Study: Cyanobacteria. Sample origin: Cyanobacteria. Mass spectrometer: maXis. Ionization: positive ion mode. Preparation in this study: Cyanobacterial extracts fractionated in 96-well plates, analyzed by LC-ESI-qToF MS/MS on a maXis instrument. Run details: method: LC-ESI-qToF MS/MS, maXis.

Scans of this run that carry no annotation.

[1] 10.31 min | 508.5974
# 60-100%
219.100 257.262 270.311 301.201 371.157 469.332 475.300 506.566
# 25-60%
109.097 116.051 182.893 306.891 368.347 381.159 384.238 427.274 443.299 472.390 472.454 475.821 476.277 488.498

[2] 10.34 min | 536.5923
# 60-100%
158.152 197.979 213.113 265.959 285.296 379.181 401.935 468.038 469.307 481.257 507.328 533.374 533.844
# 25-60%
165.012 172.123 226.260 256.253 283.170 397.298 500.464 520.583 534.365

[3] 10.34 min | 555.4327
# 60-100%
553.380
# 25-60%
128.957 195.092 200.949 226.955 236.212 259.069 270.107 324.308 352.896 353.128 385.159 385.362 409.388 411.120 429.184 475.439 513.409 518.332 552.365 553.427 553.868

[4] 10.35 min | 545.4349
# 60-100%
543.401
# 25-60%
481.265
# 5-25%
127.046 128.959 130.157 150.130 157.053 253.277 261.238 270.103 293.131 333.168 403.225 404.999 419.277 420.269 474.814 479.350 510.329 528.364 543.706 543.850

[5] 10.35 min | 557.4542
# 60-100%
555.409
# 25-60%
277.245 543.386 554.365 554.859
# 5-25%
169.049 173.077 199.125 226.951 230.106 235.106 310.219 329.888 339.134 365.287 370.185 416.376 471.365 524.356 525.359 527.377 555.338

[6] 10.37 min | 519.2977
# 60-100%
517.285
# 25-60%
517.373 517.470
# 5-25%
106.951 150.135 167.035 184.881 222.095 226.950 229.150 237.112 265.973 270.314 321.323 347.227 362.925 388.260 437.349 499.240 516.368 516.406 517.219

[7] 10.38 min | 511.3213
# 60-100%
508.582 509.583
# 5-25%
157.120 158.961 165.056 167.076 172.121 197.023 242.924 270.316 311.925 373.707 377.211 441.304 471.113 472.969 481.302 508.324 508.436 508.654 508.684 509.354

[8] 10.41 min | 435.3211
# 60-100%
96.087 138.038 151.040 159.966 163.002 176.869 232.979 241.024 255.136 267.159 270.313 301.235 324.243 336.074 347.253 362.986 371.169 371.304 414.389 433.206 433.260 433.377

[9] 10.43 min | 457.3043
# 60-100%
329.242
# 25-60%
330.246
# 5-25%
105.068 119.084 129.050 147.082 151.038 173.020 240.913 283.179 329.182 347.260 370.273 387.230 411.369 434.707 454.359 454.504 455.272 455.326
# 0-5%
329.025 330.311

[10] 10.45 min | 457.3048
# 60-100%
329.243
# 5-25%
114.103 129.054 151.037 173.018 184.100 217.101 267.266 295.982 317.210 327.090 330.247 393.223 395.170 398.162 415.337 450.810 453.467 454.280 454.380 454.832 455.281

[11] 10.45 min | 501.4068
# 60-100%
226.955
# 25-60%
158.961 249.107 329.238 375.251 457.287 487.332 499.253 499.373
# 5-25%
189.103 282.179 330.239 354.279 362.080 376.255 413.345 431.275 457.338 458.957 486.345 498.329 499.440

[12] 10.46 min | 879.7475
# 60-100%
451.354
# 25-60%
435.310 452.357
# 5-25%
330.247 453.357 455.309 457.292 463.406 464.420 467.373 469.313 469.364 470.378 471.097 471.386 472.110 473.100 480.550 876.544
# 0-5%
424.440 467.548 501.385
